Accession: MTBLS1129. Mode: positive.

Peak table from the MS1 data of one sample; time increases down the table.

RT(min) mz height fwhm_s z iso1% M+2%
5.62 353.080 6.4e3 3 1 23 -
5.62 262.637 5.8e3 3 - - -
5.63 321.129 9.5e3 3 1 23 -
5.63 552.261 7.4e3 3 1 34 -
5.63 237.002 5.1e3 3 - - -
5.63 396.309 5.1e3 2 - - -
5.64 255.945 1.5e4 15 - - -
5.64 263.198 1.3e4 3 1 18 -
5.65 167.549 4.2e3 87 - - -
5.66 500.275 9.5e3 3 - - -
5.67 518.322 9.7e3 3 1 27 -
5.67 272.933 8.9e3 12 - - -
5.67 73.532 5.0e3 222 - - -
5.68 603.539 4.1e3 2 1 45 -
5.68 384.292 3.7e3 3 - - -
5.68 350.255 5.7e3 5 1 26 -
5.68 125.086 3.5e3 9 - - -
5.69 542.323 2.3e4 3 1 28 6
5.69 494.322 1.9e4 4 - - -
5.69 290.639 8.3e3 3 2 33 -
5.69 229.269 4.2e3 3 - - -
5.69 316.320 4.8e3 3 - - -
5.69 282.903 4.5e3 7 - - -
5.69 257.975 3.5e3 5 - - -
5.70 228.270 2.5e4 3 - - -
5.70 241.178 3.6e3 3 - - -
5.72 306.300 3.8e3 3 - - -
5.72 284.292 2.5e4 2 1 13 -
5.72 252.269 1.7e4 3 - - -
5.72 282.583 9.6e3 2 - - -
5.72 61.008 8.1e3 132 - - -
5.72 266.284 7.8e3 2 - - -
5.72 384.240 5.5e3 2 - - -
5.72 126.990 5.0e3 22 - - -
5.73 264.268 1.2e4 3 - - -
5.74 255.945 1.3e4 3 - - -
5.74 149.059 8.0e3 3 - - -
5.75 354.283 4.4e3 12 - - -
5.76 416.336 1.6e4 3 1 24 -
5.76 512.332 5.5e3 3 - - -
5.76 358.164 4.4e3 2 - - -
5.76 603.529 3.9e3 7 - - -
5.76 363.146 3.9e3 3 - - -
5.76 445.339 3.9e3 4 1 26 -
5.77 125.085 3.9e3 5 - - -
5.77 452.277 2.6e4 3 1 19 -
5.77 245.615 4.5e3 3 - - -
5.78 374.318 2.6e4 3 1 22 -
5.78 81.520 2.5e4 130 - - -
5.78 396.300 6.3e3 3 1 28 -
5.78 174.127 3.8e3 3 - - -
5.79 242.282 8.5e3 3 1 20 -
5.79 272.933 8.4e3 12 - - -
5.80 516.306 1.7e4 4 1 28 -
5.80 255.942 1.2e4 2 - - -
5.80 282.903 4.0e3 8 - - -
5.80 578.275 1.2e4 4 1 27 -
5.80 494.551 8.2e3 2 - - -
5.80 308.615 6.7e3 4 2 41 -
5.80 258.650 5.6e3 4 2 37 -
5.80 275.644 4.6e3 5 - - -
5.80 595.265 3.9e3 5 1 32 -
5.81 478.293 8.4e3 7 - - -
5.81 398.318 5.9e3 2 - - -
5.82 258.281 1.2e4 2 1 18 -
5.82 304.298 1.5e4 3 1 21 -
5.83 482.323 1.0e4 3 1 26 -
5.83 790.554 4.1e3 19 - - -
5.84 322.294 6.3e3 3 1 20 -
5.85 255.945 1.3e4 11 - - -
5.85 277.236 9.4e3 3 - - -
5.85 321.265 2.3e4 4 - - -
5.85 256.299 5.7e3 3 1 26 -
5.85 256.954 3.8e3 18 - - -
5.86 321.261 2.1e4 3 - - -
5.86 511.158 1.7e4 3 1 27 6
5.86 527.131 1.1e4 3 1 26 12
5.86 366.321 4.8e3 3 1 25 -
5.86 218.151 4.1e3 11 - - -
5.86 387.271 3.5e3 3 - - -
5.87 284.295 9.4e3 3 - - -
5.87 426.404 6.9e3 3 1 31 -
5.87 330.303 5.9e3 2 - - -
5.87 236.999 4.8e3 20 - - -
5.88 526.290 1.0e4 2 - - -
5.88 231.907 5.5e3 2 - - -
5.88 415.353 1.3e4 3 1 24 -
5.88 478.292 1.3e4 3 1 28 -
5.88 337.273 6.3e3 3 - - -
5.90 344.315 6.4e3 2 1 22 -
5.90 502.292 1.5e4 3 1 29 -
5.90 361.272 6.1e3 6 1 32 -
5.91 542.322 1.2e4 3 1 28 -
5.91 424.331 7.0e3 2 1 31 -
5.91 604.292 6.7e3 3 1 35 -
5.91 303.647 4.3e3 3 - - -
5.91 165.988 4.1e3 27 - - -
5.91 321.620 4.0e3 3 - - -
5.91 125.085 4.0e3 8 - - -
5.91 176.554 3.8e3 32 - - -
